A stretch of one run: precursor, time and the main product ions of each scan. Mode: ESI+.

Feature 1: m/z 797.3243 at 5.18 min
# mass/charge Abund
195.045 16
281.088 65
282.091 9
367.129 93
368.133 18
453.169 110
454.173 26
539.209 87
540.212 22
625.248 55
626.252 17
711.286 42
712.289 15
797.324 1000

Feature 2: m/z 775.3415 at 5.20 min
# mass/charge Abund
69.003 113
155.049 1000
156.052 84
173.061 52
241.092 211
242.095 28
259.103 58
317.199 31
327.134 75
345.147 28
772.309 26

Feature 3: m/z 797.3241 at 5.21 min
# mass/charge Abund
155.049 8
195.044 25
281.087 94
282.090 15
367.129 130
368.131 25
453.169 150
454.171 32
455.175 7
539.208 103
540.211 26
541.215 6
625.247 68
626.252 24
711.286 53
712.288 20
713.291 5
797.323 1000

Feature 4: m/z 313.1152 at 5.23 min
# mass/charge Abund
81.040 43
95.058 70
121.078 46
127.015 35
151.089 32
159.093 33
209.061 508
210.063 38
213.056 430
269.085 32
311.186 1000
313.114 991

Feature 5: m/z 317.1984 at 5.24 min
# mass/charge Abund
93.041 19
95.058 26
119.061 21
121.081 23
123.094 27
133.079 34
179.052 21
185.112 21
241.101 22
247.031 19
315.160 23
315.219 946
317.198 1000

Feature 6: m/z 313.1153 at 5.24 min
# mass/charge Abund
81.040 48
83.059 77
107.025 45
141.103 43
209.059 865
213.056 432
311.190 574
313.115 1000

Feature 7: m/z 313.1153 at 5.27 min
# mass/charge Abund
69.039 59
79.023 87
109.075 90
110.949 68
119.057 43
121.039 50
121.079 43
147.092 43
160.954 43
209.061 759
210.069 54
213.056 578
214.060 66
311.180 44
313.115 1000

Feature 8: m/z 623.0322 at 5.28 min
# mass/charge Abund
155.049 158
289.932 52
313.116 41
331.945 80
351.952 54
353.947 37
393.964 159
413.972 122
415.967 95
455.982 148
457.979 40
475.990 168
477.987 273
540.004 829
541.007 102
558.016 261
623.032 1000

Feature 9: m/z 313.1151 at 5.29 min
# mass/charge Abund
95.058 64
120.060 49
209.062 643
210.063 91
213.057 252
214.062 41
313.115 1000

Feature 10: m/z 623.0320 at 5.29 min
# mass/charge Abund
155.049 138
269.925 40
289.932 45
311.935 43
331.943 108
351.954 76
353.946 48
393.966 171
413.970 107
415.967 120
455.982 160
457.980 64
475.991 181
477.985 298
478.984 45
540.004 901
541.011 79
558.012 249
623.031 1000

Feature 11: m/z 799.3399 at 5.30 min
# mass/charge Abund
195.044 57
281.087 141
295.109 31
309.122 33
341.108 49
367.128 123
395.160 70
427.148 93
428.156 29
441.179 35
453.172 99
467.183 31
468.176 30
481.204 102
482.202 34
513.195 60
539.208 46
553.217 32
567.245 93
568.239 34
599.232 45
625.237 46
653.279 70
685.270 36
711.285 54
739.323 39
797.328 669
799.341 1000

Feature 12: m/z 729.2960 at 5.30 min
# mass/charge Abund
195.047 58
281.089 259
282.090 54
299.098 73
367.130 267
368.128 47
385.137 87
386.141 22
395.156 21
441.166 31
453.167 255
454.173 61
471.180 147
472.181 52
481.200 39
495.215 28
527.204 30
539.208 138
540.213 27
557.217 45
558.220 24
567.235 23
625.243 76
643.257 86
644.253 24
726.336 30
727.320 288
729.294 1000

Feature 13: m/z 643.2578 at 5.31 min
# mass/charge Abund
195.044 153
213.059 48
279.145 38
281.088 312
282.089 69
299.097 160
300.096 20
313.114 64
314.129 17
355.126 24
365.187 111
367.129 288
368.133 24
385.138 193
386.141 34
451.228 47
452.222 18
453.168 198
454.168 33
471.181 90
472.178 57
537.255 40
539.204 84
540.212 43
557.216 88
558.219 37
641.312 273
643.257 1000

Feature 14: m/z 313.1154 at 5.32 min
# mass/charge Abund
81.042 35
95.059 51
107.060 37
123.093 37
136.017 51
209.061 831
213.056 406
227.071 40
311.172 58
313.114 1000

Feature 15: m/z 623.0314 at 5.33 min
# mass/charge Abund
155.049 110
269.922 44
289.931 46
290.916 51
291.928 42
331.943 107
351.951 61
353.947 41
373.958 47
393.965 192
413.972 108
415.967 125
455.983 136
457.983 49
475.991 195
477.986 329
478.979 40
540.004 918
541.007 80
558.015 279
623.032 1000

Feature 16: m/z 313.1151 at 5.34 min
# mass/charge Abund
81.043 51
123.091 52
145.079 41
209.062 737
210.065 37
213.056 384
221.181 60
231.057 45
269.088 50
313.114 1000

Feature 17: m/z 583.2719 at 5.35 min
# mass/charge Abund
169.028 26
195.045 125
196.052 22
255.070 162
256.071 21
265.128 166
266.130 26
281.087 225
282.093 35
341.112 298
342.116 62
351.169 480
352.171 80
353.176 20
367.129 55
368.129 18
427.153 143
428.161 27
429.161 11
437.209 319
438.212 74
439.220 13
523.250 184
524.252 57
525.253 10
558.009 13
583.272 1000

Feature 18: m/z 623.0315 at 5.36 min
# mass/charge Abund
155.049 164
289.931 44
331.944 96
351.951 71
373.957 56
393.965 173
413.969 106
415.968 101
455.984 149
457.977 59
475.989 176
477.986 317
478.982 46
540.004 912
541.008 85
558.014 280
559.018 38
623.031 1000

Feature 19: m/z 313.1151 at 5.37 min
# mass/charge Abund
105.042 36
135.094 32
149.113 70
209.061 585
211.066 44
213.058 330
214.059 36
269.290 33
311.179 69
313.115 1000

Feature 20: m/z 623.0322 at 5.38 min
# mass/charge Abund
155.049 118
289.933 56
331.944 92
351.950 59
393.965 179
413.971 106
415.967 94
455.983 129
457.983 53
475.989 184
477.985 323
478.980 40
540.004 919
541.008 89
558.015 280
623.032 1000

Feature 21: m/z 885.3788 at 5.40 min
# mass/charge Abund
281.088 61
309.118 49
341.105 29
367.130 95
395.162 55
407.273 34
427.154 54
453.170 80
454.167 24
481.201 115
482.207 26
513.195 83
539.203 47
567.241 107
568.240 34
599.231 66
600.245 34
653.273 69
654.283 24
685.264 50
686.271 21
711.282 23
739.322 39
771.310 33
825.347 47
826.375 28
883.358 135
885.378 1000

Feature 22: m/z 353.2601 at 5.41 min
# mass/charge Abund
79.025 132
81.041 156
91.027 81
93.043 211
95.059 288
105.043 135
107.058 123
109.074 91
121.076 186
123.093 86
131.062 119
133.077 116
135.093 252
145.079 116
147.095 119
149.112 232
159.096 77
161.111 130
163.129 165
173.114 77
175.129 72
187.129 122
201.146 87
209.062 155
243.196 158
255.068 77
261.208 423
353.256 1000

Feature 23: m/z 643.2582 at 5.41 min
# mass/charge Abund
155.047 20
195.043 68
213.057 61
281.089 279
282.089 79
299.100 91
313.115 164
314.123 23
337.223 20
353.258 24
355.124 31
367.129 343
368.131 59
385.139 256
386.148 55
453.169 160
454.174 65
455.173 30
471.184 63
472.187 34
539.211 158
540.206 33
557.217 105
558.223 54
640.413 65
641.343 17
641.419 42
643.257 1000

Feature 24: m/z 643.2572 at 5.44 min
# mass/charge Abund
140.046 25
195.045 76
213.058 72
261.100 24
281.087 202
282.092 46
299.099 147
313.116 70
327.135 21
331.249 132
332.255 47
337.228 22
345.231 28
355.130 42
367.128 336
368.131 55
369.131 29
385.137 160
386.144 66
453.173 251
454.170 35
471.179 135
472.185 57
539.208 146
540.215 27
557.215 123
640.409 60
643.258 1000

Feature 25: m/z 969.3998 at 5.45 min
# mass/charge Abund
155.055 15
269.985 16
281.088 45
313.119 15
330.325 14
367.134 51
368.106 19
407.268 15
453.169 35
536.378 15
539.205 112
540.217 20
579.210 18
625.246 57
627.241 21
711.274 25
712.276 21
793.283 15
797.335 58
883.360 37
969.403 1000

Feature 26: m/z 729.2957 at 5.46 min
# mass/charge Abund
189.019 18
195.046 80
213.055 45
281.088 203
282.093 27
299.097 66
305.232 17
313.116 27
367.129 280
367.282 19
368.138 41
385.140 104
401.100 15
407.275 34
453.168 123
454.172 20
471.180 99
472.188 23
539.207 177
540.212 80
557.222 113
558.224 20
625.247 86
626.251 42
643.260 68
727.354 47
727.467 43
729.295 1000

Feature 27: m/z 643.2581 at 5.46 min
# mass/charge Abund
124.997 21
133.996 31
192.987 19
195.045 89
213.055 99
281.087 365
282.087 92
283.088 20
299.099 146
300.099 21
313.115 69
355.133 49
366.997 23
367.129 449
368.136 72
385.145 167
386.139 32
452.189 23
453.170 221
454.169 67
471.183 126
472.177 55
539.209 114
540.203 51
557.217 128
558.220 41
640.412 58
643.258 1000

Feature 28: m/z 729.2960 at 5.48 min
# mass/charge Abund
195.045 45
213.054 22
281.087 132
282.089 22
299.100 65
314.117 17
367.130 154
368.132 34
385.143 76
386.143 33
437.201 22
453.170 159
454.170 39
455.179 18
471.182 103
472.186 26
539.207 138
540.214 27
557.217 66
558.214 30
625.248 44
643.257 54
727.297 21
727.461 54
729.296 1000

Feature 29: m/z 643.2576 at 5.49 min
# mass/charge Abund
156.052 19
195.045 32
213.057 55
281.087 276
282.091 71
299.098 87
313.117 43
355.126 50
367.128 307
368.131 57
385.138 164
386.147 32
437.190 21
453.169 147
454.183 41
471.182 140
472.184 31
539.209 113
540.210 42
557.218 132
640.409 43
640.452 19
641.413 22
643.259 1000

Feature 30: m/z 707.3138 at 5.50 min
# mass/charge Abund
69.002 76
87.015 43
105.029 24
155.049 1000
156.053 85
173.061 200
191.073 67
241.093 108
242.096 29
259.103 100
260.109 26
277.054 47
277.115 51
327.133 28
345.147 51
363.093 52
367.130 52
389.115 29
449.131 45
449.207 24
644.018 36

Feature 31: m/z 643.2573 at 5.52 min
# mass/charge Abund
169.028 26
195.044 77
213.053 80
281.089 211
282.089 63
299.101 145
313.119 46
341.197 27
355.119 32
367.128 282
368.128 52
385.140 128
386.145 32
387.118 19
453.166 176
454.176 34
471.180 128
472.184 34
539.209 133
540.199 26
557.224 70
558.230 34
640.416 22
641.220 18
643.257 1000

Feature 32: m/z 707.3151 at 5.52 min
# mass/charge Abund
69.002 241
86.068 93
87.017 46
155.049 1000
156.052 118
173.061 225
174.071 57
241.089 121
242.097 48
259.104 116
277.048 40
303.068 46
345.146 116
363.097 46
644.006 38
674.615 49
705.500 45

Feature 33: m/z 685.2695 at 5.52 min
# mass/charge Abund
173.060 31
175.089 34
195.045 91
255.070 97
281.088 238
313.114 66
327.217 43
341.112 104
341.179 31
367.127 260
368.134 54
379.210 31
383.279 43
427.148 136
428.157 44
453.168 216
454.171 43
494.347 48
513.199 91
514.201 62
539.209 111
599.240 115
622.031 118
623.032 44
625.242 79
683.307 32
683.428 103
685.267 1000

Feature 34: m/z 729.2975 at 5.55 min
# mass/charge Abund
195.046 64
213.056 51
281.087 187
282.092 30
299.100 50
313.121 33
317.200 22
343.220 25
367.128 280
368.135 74
385.138 168
386.140 54
437.189 30
453.167 205
454.170 65
455.178 23
467.365 26
471.185 146
539.212 124
540.208 38
557.217 148
558.215 21
625.248 107
626.256 36
643.259 102
644.260 32
727.467 33
729.295 1000

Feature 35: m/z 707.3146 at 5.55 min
# mass/charge Abund
69.003 99
86.070 35
87.017 46
155.048 1000
156.053 97
173.062 150
174.064 35
191.006 37
191.075 44
241.090 188
242.098 40
259.105 182
260.109 39
277.053 37
303.069 39
313.114 49
315.180 34
320.255 35
327.133 49
343.216 38
345.143 33
363.094 61
389.109 81
535.167 40
644.025 52
674.609 52

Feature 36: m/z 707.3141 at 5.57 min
# mass/charge Abund
69.004 208
86.066 45
87.018 56
105.031 53
155.049 1000
156.054 128
173.062 160
191.078 53
209.068 38
241.091 161
242.101 43
255.101 37
259.102 113
277.117 49
303.066 48
345.145 92
449.135 46
607.295 41
674.619 46
705.485 80

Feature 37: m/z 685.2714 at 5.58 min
# mass/charge Abund
105.048 40
155.054 54
195.046 137
255.071 106
281.085 266
282.090 57
313.118 51
319.212 37
341.111 163
367.130 335
368.131 101
427.153 112
453.167 272
454.171 59
513.187 112
514.197 53
515.203 49
539.206 180
599.234 76
600.240 63
622.037 100
625.252 73
683.432 47
685.265 1000

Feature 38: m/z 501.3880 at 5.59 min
# mass/charge Abund
184.963 13
251.168 12
299.094 14
385.165 14
481.278 12
499.372 125
501.389 1000

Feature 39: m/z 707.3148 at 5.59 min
# mass/charge Abund
69.002 112
80.918 38
86.067 51
87.015 37
137.033 33
155.049 1000
156.052 95
173.060 149
217.031 34
241.091 105
259.109 44
277.114 40
303.069 59
313.116 40
327.129 56
345.142 134
348.814 32
363.095 38
393.292 60
397.246 34
407.113 43
449.135 48
453.335 48
535.167 42
644.013 59
674.601 48

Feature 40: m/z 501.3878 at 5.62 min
# mass/charge Abund
107.063 32
463.280 30
498.317 30
498.358 42
499.218 28
499.266 33
499.300 51
499.374 442
501.387 1000

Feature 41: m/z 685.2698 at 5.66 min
# mass/charge Abund
169.030 39
255.075 74
281.088 211
313.113 71
333.229 66
334.233 31
341.112 137
355.217 55
367.130 201
368.135 68
377.255 167
378.266 50
399.146 33
427.151 92
451.231 31
453.173 201
454.175 44
513.196 138
538.281 31
539.203 157
540.204 48
599.233 79
622.029 111
625.243 43
626.256 44
683.322 58
683.431 52
685.269 1000

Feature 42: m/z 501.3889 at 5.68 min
# mass/charge Abund
176.964 17
313.119 31
319.187 27
337.193 75
338.201 33
498.361 54
499.304 16
499.372 260
501.388 1000

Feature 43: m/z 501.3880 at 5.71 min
# mass/charge Abund
191.012 45
213.062 47
317.197 99
319.189 46
409.300 76
498.363 64
499.295 76
499.371 1000
501.388 994

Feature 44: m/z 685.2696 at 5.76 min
# mass/charge Abund
195.045 61
211.127 31
242.922 34
255.068 75
281.086 186
282.090 48
313.115 46
331.214 257
332.217 71
335.207 36
341.108 87
367.124 210
368.130 40
369.079 30
427.156 135
429.162 30
437.185 32
453.170 229
513.194 86
539.207 147
599.230 55
622.026 65
625.251 88
683.446 56
685.272 1000

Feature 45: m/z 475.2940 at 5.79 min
# mass/charge Abund
187.132 45
223.054 49
225.030 45
251.033 777
252.039 132
307.100 1000
308.102 214
309.114 64
363.165 446
364.165 132
365.171 55
419.232 55
473.336 91

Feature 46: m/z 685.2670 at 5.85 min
# mass/charge Abund
155.048 68
195.045 120
196.050 43
255.072 75
281.088 231
313.118 91
341.113 226
342.111 53
367.131 451
368.129 83
427.153 145
428.160 47
453.168 346
454.182 71
513.197 89
539.205 223
540.207 61
599.225 85
622.022 227
625.241 68
626.247 70
683.384 43
683.435 169
683.512 51
685.268 1000

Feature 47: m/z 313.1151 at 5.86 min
# mass/charge Abund
105.043 70
107.059 45
127.009 54
209.061 862
213.056 501
256.252 58
313.116 1000

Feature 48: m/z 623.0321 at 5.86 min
# mass/charge Abund
155.049 44
287.937 54
289.931 59
311.934 40
331.945 89
351.954 70
353.944 40
373.955 42
393.962 153
413.973 93
415.965 99
455.984 147
457.977 73
475.989 184
477.985 290
478.980 43
540.004 942
541.002 112
558.012 265
623.031 1000

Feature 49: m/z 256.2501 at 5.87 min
# mass/charge Abund
74.031 18
83.058 27
85.072 16
86.031 13
88.047 73
95.057 22
100.050 15
102.064 131
103.070 11
116.080 27
130.098 24
133.079 12
144.118 28
158.134 29
172.147 19
212.221 20
256.250 1000

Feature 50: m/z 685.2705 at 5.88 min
# mass/charge Abund
155.049 40
194.060 41
195.046 112
255.073 103
281.086 224
341.110 99
353.254 148
354.254 42
367.128 321
368.134 65
427.154 115
428.154 73
453.172 228
454.169 74
513.194 128
514.188 40
539.214 209
540.207 52
599.239 70
622.038 86
625.251 59
626.260 48
683.434 74
685.269 1000

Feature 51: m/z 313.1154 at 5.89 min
# mass/charge Abund
81.041 53
209.063 796
211.069 59
213.056 342
214.058 65
311.169 53
313.114 1000

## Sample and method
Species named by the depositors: Several mushrooms species
Acquired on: impact HD
Sample: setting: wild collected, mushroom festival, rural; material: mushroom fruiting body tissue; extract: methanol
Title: Mount Pisgah Mushrooms 2019 Samples
MassIVE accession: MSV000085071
